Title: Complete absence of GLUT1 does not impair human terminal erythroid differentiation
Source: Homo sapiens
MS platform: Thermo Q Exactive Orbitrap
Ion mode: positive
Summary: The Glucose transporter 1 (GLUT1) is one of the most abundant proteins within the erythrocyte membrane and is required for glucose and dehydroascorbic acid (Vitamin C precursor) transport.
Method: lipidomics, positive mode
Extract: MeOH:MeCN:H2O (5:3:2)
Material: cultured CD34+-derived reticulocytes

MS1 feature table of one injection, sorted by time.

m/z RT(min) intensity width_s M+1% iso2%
372.9761 0.26 3.8e6 5 - -
244.9538 0.26 3.7e6 6 - -
277.1044 0.26 2.5e6 7 - -
374.9732 0.26 2.0e6 5 - -
252.8572 0.26 2.0e6 4 - -
236.8834 0.26 1.8e6 4 - -
254.8545 0.26 1.6e6 4 - -
439.0052 0.26 1.5e6 6 - -
164.9299 0.26 1.4e6 12 - -
154.0586 0.26 1.3e6 5 - -
321.1307 0.26 1.3e6 5 - -
305.1569 0.26 1.3e6 5 - -
246.9509 0.26 1.2e6 5 - -
238.8806 0.26 1.2e6 4 - -
189.1596 0.26 1.2e6 10 - -
225.0344 0.26 1.1e6 7 - -
280.0915 0.26 1.1e6 5 - -
226.1047 0.26 1.1e6 5 - -
263.1363 0.26 1.0e6 5 - -
296.0656 0.26 1.0e6 6 - -
136.0480 0.26 8.9e5 5 - -
423.0309 0.26 8.9e5 5 - -
541.2617 0.26 8.7e5 5 - -
365.1570 0.26 8.0e5 5 - -
409.1832 0.26 7.4e5 5 - -
629.3138 0.26 7.0e5 5 - -
441.0021 0.26 7.0e5 6 - -
453.2094 0.26 6.8e5 5 - -
512.9377 0.26 6.7e5 5 - -
134.0188 0.26 6.7e5 5 - -
388.9499 0.26 6.6e5 6 - -
496.9639 0.26 6.6e5 4 - -
673.3401 0.26 6.6e5 5 - -
514.9349 0.26 5.0e5 5 - -
209.0123 0.26 4.3e5 6 - -
135.0028 0.26 4.1e5 6 - -
390.9471 0.26 3.7e5 5 - -
180.0032 0.26 3.7e5 6 - -
425.0276 0.26 3.7e5 5 - -
148.1331 0.26 2.7e5 6 - -
315.0174 0.28 1.7e7 7 8 17
260.9278 0.28 6.3e6 6 - -
276.9017 0.28 5.9e6 6 - -
292.8755 0.28 5.1e6 6 - -
365.0727 0.28 3.1e6 6 11 -
278.8990 0.28 2.6e6 6 - -
294.8731 0.28 2.6e6 5 - -
262.9250 0.28 2.4e6 6 - -
222.9880 0.28 1.9e6 6 - -
447.0756 0.28 1.6e6 6 - -
233.0785 0.28 1.4e6 6 - -
424.9337 0.28 1.4e6 5 - -
270.8284 0.28 1.3e6 5 - -
454.9791 0.28 1.2e6 6 - -
506.9371 0.28 1.0e6 5 - -
585.2878 0.28 8.6e5 5 - -
214.1412 0.28 8.4e5 5 - -
521.0083 0.28 7.7e5 6 - -
536.9823 0.28 7.3e5 5 - -
514.8407 0.28 7.2e5 4 - -
149.9927 0.28 6.9e5 6 - -
135.9770 0.28 6.7e5 6 - -
284.0090 0.28 6.6e5 6 - -
456.9762 0.28 6.3e5 5 - -
516.8376 0.28 6.1e5 5 - -
618.9850 0.28 6.0e5 5 - -
342.9307 0.28 6.0e5 5 - -
192.0144 0.28 5.8e5 6 - -
358.9046 0.28 5.6e5 5 - -
165.9666 0.28 5.5e5 5 - -
426.9308 0.28 5.4e5 5 - -
470.9529 0.28 5.0e5 5 - -
298.0250 0.28 4.7e5 5 - -
434.8344 0.28 4.7e5 4 - -
717.3663 0.28 4.4e5 5 - -
296.8712 0.28 4.1e5 5 - -
538.9793 0.28 4.1e5 5 - -
490.9629 0.28 3.4e5 5 - -
360.9015 0.28 2.8e5 5 - -
280.8972 0.28 2.8e5 5 - -
284.9721 0.30 2.5e7 6 6 7
300.9460 0.30 1.6e7 6 7 14
268.9981 0.30 1.5e7 6 6 -
202.9691 0.30 9.6e6 6 4 7
186.9952 0.30 7.1e6 6 4 -
316.9200 0.30 6.4e6 6 5 22
464.9522 0.30 5.7e6 6 11 14
448.9781 0.30 5.2e6 6 12 7
382.9490 0.30 4.8e6 6 8 15
366.9752 0.30 4.7e6 6 9 6
381.0465 0.30 3.6e6 7 - -
480.9261 0.30 3.4e6 5 10 18
546.9552 0.30 3.2e6 6 12 18
397.0205 0.30 2.8e6 7 - -
530.9813 0.30 2.7e6 6 14 -
398.9230 0.30 2.4e6 6 - -
562.9291 0.30 2.3e6 4 - -
463.0496 0.30 2.3e6 6 - -
433.0042 0.30 2.3e6 6 10 -
234.9170 0.30 2.2e6 6 - -
479.0237 0.30 2.1e6 6 - -
440.9076 0.30 1.8e6 5 - -
351.0013 0.30 1.6e6 6 - -
522.9109 0.30 1.4e6 5 - -
538.8848 0.30 1.3e6 5 - -
561.0267 0.30 1.3e6 5 - -
456.8816 0.30 1.2e6 5 - -
644.9316 0.30 1.2e6 4 - -
628.9579 0.30 1.2e6 5 - -
545.0528 0.30 1.2e6 5 - -
241.0081 0.30 1.1e6 7 - -
515.0074 0.30 1.1e6 6 - -
496.9000 0.30 1.0e6 4 76 -
578.9031 0.30 1.0e6 4 - -
299.9830 0.30 1.0e6 5 - -
612.9841 0.30 9.7e5 5 - -
412.9942 0.30 8.9e5 6 - -
554.8587 0.30 8.4e5 4 - -
604.9135 0.30 8.3e5 5 - -
494.9974 0.30 8.3e5 5 - -
332.8938 0.30 7.8e5 5 - -
620.8877 0.30 7.8e5 5 - -
313.9985 0.30 7.2e5 5 - -
540.8820 0.30 7.1e5 4 - -
442.9047 0.30 7.0e5 5 - -
660.9058 0.30 6.9e5 4 - -
643.0292 0.30 6.9e5 5 - -
726.9347 0.30 6.6e5 4 - -
151.9510 0.30 6.5e5 5 - -
472.8556 0.30 6.5e5 4 - -
577.0005 0.30 6.2e5 5 - -
315.9572 0.30 6.1e5 5 - -
414.8968 0.30 6.1e5 5 - -
710.9604 0.30 6.1e5 4 - -
659.0033 0.30 6.0e5 4 - -
371.0201 0.30 5.9e5 6 - -
524.9080 0.30 5.7e5 5 - -
529.0790 0.30 5.4e5 5 - -
400.9208 0.30 5.3e5 5 - -
636.8614 0.30 5.1e5 4 - -
564.9271 0.30 4.9e5 5 - -
588.9395 0.30 4.9e5 5 - -
725.0319 0.30 4.8e5 4 - -
399.0176 0.30 4.5e5 6 - -
552.9559 0.30 4.4e5 5 - -
256.9825 0.30 3.8e5 6 - -
686.9161 0.30 3.4e5 4 - -
694.9859 0.30 3.1e5 5 - -
136.9401 0.32 1.2e7 6 - -
218.9431 0.32 9.2e6 6 4 15
196.8778 0.32 2.5e6 9 - -
180.9038 0.32 2.2e6 10 - -
138.9381 0.32 2.1e6 7 - -
212.8516 0.32 1.0e6 7 - -
160.9012 0.32 7.1e5 5 - -
198.8759 0.32 4.7e5 7 - -
144.9273 0.32 4.4e5 5 - -
236.9152 0.32 4.2e5 5 - -
176.8752 0.32 3.7e5 5 - -
324.9070 0.32 3.3e5 4 - -
216.0144 0.32 3.1e5 7 - -
308.9334 0.32 3.1e5 5 - -
258.9359 0.32 2.9e5 4 - -
434.9766 0.32 2.7e5 7 - -
262.9064 0.32 2.6e5 6 - -
214.8499 0.32 2.6e5 6 - -
242.9615 0.32 2.5e5 5 - -
326.9040 0.35 5.0e5 9 - -
191.0765 0.35 3.8e5 7 - -
348.8859 0.35 3.7e5 7 - -
174.8958 0.35 2.7e5 7 - -
158.9219 0.35 2.7e5 10 - -
349.1408 0.37 1.1e6 6 - -
333.1668 0.37 9.0e5 6 20 -
371.1227 0.37 4.8e5 5 - -
310.9302 0.37 3.6e5 9 - -
411.2961 0.37 3.3e5 8 - -
293.1741 0.37 3.0e5 8 - -
529.9861 0.37 2.9e5 9 - -
355.1488 0.37 2.8e5 5 - -
227.1154 0.37 2.8e5 9 - -
362.9848 0.37 2.5e5 11 - -
311.1849 0.39 1.9e6 5 - -
288.9481 0.39 7.5e5 13 - -
379.1512 0.39 5.8e5 4 - -
184.0733 0.39 5.3e5 14 - -
147.1127 0.39 5.0e5 26 - -
237.1121 0.39 3.5e5 4 - -
485.3581 0.39 3.5e5 6 - -
304.9220 0.39 3.3e5 11 - -
615.1790 0.41 4.3e6 4 38 8
298.1777 0.41 2.1e6 4 - -
228.1956 0.41 1.5e6 5 15 -
282.2037 0.41 1.4e6 4 - -
295.1902 0.41 7.5e5 5 18 -
508.0026 0.41 5.6e5 28 11 -
322.0767 0.41 4.9e5 15 - -
266.1514 0.41 4.3e5 8 19 -
355.1278 0.43 1.8e6 5 18 6
339.1541 0.43 1.3e6 5 18 -
371.1018 0.43 7.4e5 5 - -
437.1308 0.43 3.4e5 5 - -
266.9662 0.45 1.1e6 32 - -
426.3209 0.45 3.0e5 4 - -
322.9924 0.45 2.6e5 30 - -
250.1776 0.47 2.8e5 8 - -
425.1355 0.52 3.0e5 5 - -
225.1483 0.54 1.6e6 4 15 -
287.2438 0.54 3.7e5 27 15 -
278.1875 0.58 2.7e5 5 29 -
617.3205 0.62 3.3e6 4 36 10
633.2944 0.62 9.7e5 4 - -
366.2634 0.62 2.6e5 4 - -
424.3161 0.62 2.5e5 4 - -
296.2216 0.64 1.4e7 5 19 2
339.1328 0.64 1.2e7 6 19 6
323.1588 0.64 8.7e6 6 19 2
355.1066 0.64 5.2e6 6 19 14
317.1510 0.64 4.9e6 5 18 7
601.3468 0.64 2.5e6 4 37 -
301.1768 0.64 2.0e6 5 18 -
639.3023 0.64 1.4e6 5 39 -
167.0701 0.64 1.1e6 5 - -
421.1356 0.64 1.1e6 8 21 6
623.3284 0.64 8.8e5 5 39 -
655.2763 0.64 7.3e5 5 37 -
405.1618 0.64 7.0e5 8 23 -
227.1274 0.64 5.2e5 5 - -
437.1098 0.64 4.9e5 6 21 12
283.1900 0.64 4.1e5 5 - -
149.0596 0.64 4.0e5 5 - -
223.1325 0.64 3.4e5 5 - -
377.1629 0.64 3.3e5 5 21 -
361.1854 0.64 3.3e5 5 35 -
397.0914 0.64 2.6e5 5 - -
376.1412 0.64 2.4e5 5 - -
384.2922 0.67 6.4e5 8 - -
503.1388 0.67 2.4e5 8 23 -
473.2640 0.71 8.7e5 5 27 -
599.3894 0.71 3.3e5 5 37 -
165.0508 0.73 3.8e5 75 12 -
267.1220 0.75 2.7e7 5 16 2
341.1952 0.75 1.3e7 5 20 3
435.2135 0.75 1.0e7 6 25 6
285.1326 0.75 9.8e6 5 15 2
414.2841 0.75 9.5e6 5 24 4
397.2577 0.75 8.3e6 5 25 4
323.1846 0.75 6.2e6 5 20 2
419.2395 0.75 4.8e6 5 24 4
455.3106 0.75 1.2e6 4 23 -
259.1688 0.75 1.1e6 6 18 -
379.2471 0.75 6.7e5 5 20 -
594.1594 0.75 6.0e5 4 29 -
163.1111 0.75 3.1e5 6 - -
158.1651 0.77 9.3e5 57 10 -
343.2950 0.79 1.7e6 5 19 -
240.2317 0.79 5.5e5 5 14 -
381.2508 0.79 3.3e5 5 - -
301.2848 0.90 8.7e5 4 - -
274.2738 0.92 7.6e5 5 18 -
200.2372 0.95 1.9e6 7 13 -
320.2946 0.97 7.0e5 7 22 -
181.0283 1.01 3.4e5 83 - -
214.2527 1.08 9.5e6 6 15 1
199.9989 1.08 4.2e5 122 - -
223.0633 1.10 3.6e5 5 - -
304.2991 1.12 9.1e7 6 23 2
230.2475 1.12 1.4e6 6 15 -
170.2535 1.12 5.0e5 6 - -
212.2369 1.12 3.6e5 6 - -
320.2942 1.14 5.4e5 8 24 -
566.4156 1.16 4.5e5 4 - -
227.2228 1.18 1.7e6 49 13 -
536.3364 1.18 1.2e6 5 35 7
184.0817 1.18 6.4e5 106 4 -
200.0592 1.18 3.4e5 125 - -
552.3314 1.20 2.1e6 4 38 -
584.3363 1.20 2.4e5 5 42 -
378.2400 1.23 2.0e6 10 19 2
372.3105 1.23 7.6e5 4 - -
600.3313 1.23 5.4e5 5 38 -
262.2527 1.23 3.4e5 10 20 -
244.1392 1.23 2.9e5 136 - -
460.2934 1.25 7.2e5 4 - -
424.3628 1.25 5.8e5 5 - -
380.3366 1.25 5.7e5 4 - -
363.3101 1.25 5.1e5 4 - -
492.3891 1.25 3.3e5 5 - -
448.3629 1.27 7.2e5 5 26 -
489.3895 1.27 2.6e5 5 31 -
371.3266 1.29 1.3e6 5 - -
288.2895 1.29 6.7e5 5 18 -
149.0233 1.29 5.0e5 82 9 -
404.3368 1.29 4.7e5 5 25 -
445.3633 1.29 3.9e5 5 - -
268.2633 1.29 3.3e5 4 - -
219.2106 1.29 3.0e5 5 - -
396.3319 1.33 2.4e5 4 - -
713.4213 1.36 4.4e5 4 - -
398.3263 1.36 3.3e5 5 26 -
304.2848 1.38 1.1e6 5 - -
329.3160 1.38 5.0e5 4 - -
348.3259 1.38 3.7e5 7 25 -
298.3467 1.40 6.1e5 7 20 -
228.2684 1.42 4.5e6 5 15 -
526.3161 1.42 9.7e5 5 36 -
264.2682 1.47 1.5e6 9 21 -
678.4777 1.47 2.6e5 5 39 -
882.5672 1.47 2.5e5 5 48 -
380.2555 1.49 6.7e6 9 20 2
362.2449 1.49 4.6e5 9 20 -
634.4516 1.49 4.0e5 5 35 -
402.2374 1.49 3.4e5 8 19 -
498.3995 1.49 2.4e5 4 - -
332.3305 1.51 5.1e7 5 26 3
590.4254 1.51 6.7e5 5 34 -
544.3391 1.51 6.1e5 8 - -
141.5473 1.51 3.8e5 4 - -
454.3732 1.51 2.7e5 4 - -
223.0633 1.51 2.7e5 5 - -
546.3993 1.53 9.3e5 5 32 -
351.3363 1.53 4.1e5 5 - -
297.0821 1.53 3.9e5 5 - -
339.2887 1.53 3.3e5 5 - -
526.2924 1.53 3.0e5 5 27 -
277.1754 1.53 2.9e5 136 - -
313.3210 1.53 2.8e5 4 - -
348.3256 1.53 2.4e5 6 - -
242.2838 1.55 1.0e7 5 18 1
502.2922 1.55 3.6e6 5 28 5
502.3731 1.55 1.1e6 5 29 -
412.3415 1.55 3.5e5 4 - -
361.2731 1.55 2.9e5 4 - -
520.3393 1.57 2.0e6 5 30 5
458.3470 1.57 1.1e6 5 28 -
688.5195 1.57 2.9e5 5 - -
258.2789 1.59 3.0e6 5 17 -
382.2713 1.59 1.5e6 10 21 3
414.3209 1.59 7.1e5 5 - -
644.4934 1.59 4.3e5 5 35 -
455.3477 1.59 2.6e5 5 - -
397.2945 1.59 2.4e5 5 - -
400.3417 1.62 8.3e6 5 26 -
281.2948 1.62 5.2e6 5 - -
600.4674 1.62 6.5e5 5 33 -
452.2788 1.62 5.3e5 5 31 -
500.2791 1.62 3.1e5 7 38 -
370.2949 1.62 2.9e5 4 - -
314.3413 1.62 2.4e5 4 - -
556.4415 1.64 8.9e5 5 29 -
282.2790 1.64 3.6e5 5 - -
572.4306 1.64 3.5e5 4 - -
328.3207 1.66 4.6e6 4 - -
284.3309 1.66 1.6e6 7 20 -
512.4155 1.66 1.3e6 5 28 -
650.4022 1.66 3.7e5 4 - -
468.3893 1.68 2.0e6 5 26 -
399.3578 1.68 5.2e5 5 - -
546.3550 1.68 4.7e5 5 33 -
496.3391 1.70 2.6e7 4 27 5
326.3777 1.70 4.0e6 5 24 -
426.3571 1.70 3.1e6 5 26 -
424.3626 1.70 2.4e6 4 - -
594.3757 1.70 1.7e6 4 32 -
402.3573 1.70 1.4e6 4 27 -
518.3211 1.70 9.2e5 4 25 -
466.2926 1.70 6.6e5 4 - -
327.3367 1.70 4.6e5 4 25 -
396.2871 1.70 4.3e5 5 - -
534.2951 1.70 3.8e5 4 - -
463.3162 1.70 3.4e5 5 26 -
445.2921 1.70 3.3e5 4 - -
299.3054 1.70 3.0e5 4 - -
414.3573 1.73 7.9e5 4 24 -
372.3469 1.73 7.4e5 5 - -
331.3103 1.73 4.7e5 5 - -
316.3207 1.73 3.8e5 5 18 -
678.4329 1.73 2.7e5 7 44 -
454.2923 1.75 4.0e6 4 24 -
526.3137 1.75 2.5e6 4 26 -
583.3234 1.75 2.1e6 4 - -
363.3100 1.75 1.5e6 4 - -
380.3366 1.75 1.3e6 4 - -
601.3340 1.75 1.1e6 4 30 -
341.3046 1.75 7.1e5 5 21 -
610.3343 1.75 5.8e5 4 - -
332.3153 1.75 5.3e5 5 - -
538.3139 1.75 3.9e5 5 - -
401.2659 1.75 3.2e5 4 - -
522.3551 1.77 4.5e6 7 31 5
475.2968 1.77 2.8e6 4 - -
533.3497 1.77 1.8e6 4 - -
624.3497 1.77 1.7e6 5 33 -
552.3291 1.77 1.2e6 5 29 -
319.2840 1.77 1.1e6 5 - -
342.3363 1.77 3.9e5 5 - -
622.4074 1.77 2.5e5 8 - -
330.3363 1.79 1.8e6 5 - -
256.2996 1.79 3.8e5 5 - -
491.2920 1.79 2.8e5 7 - -
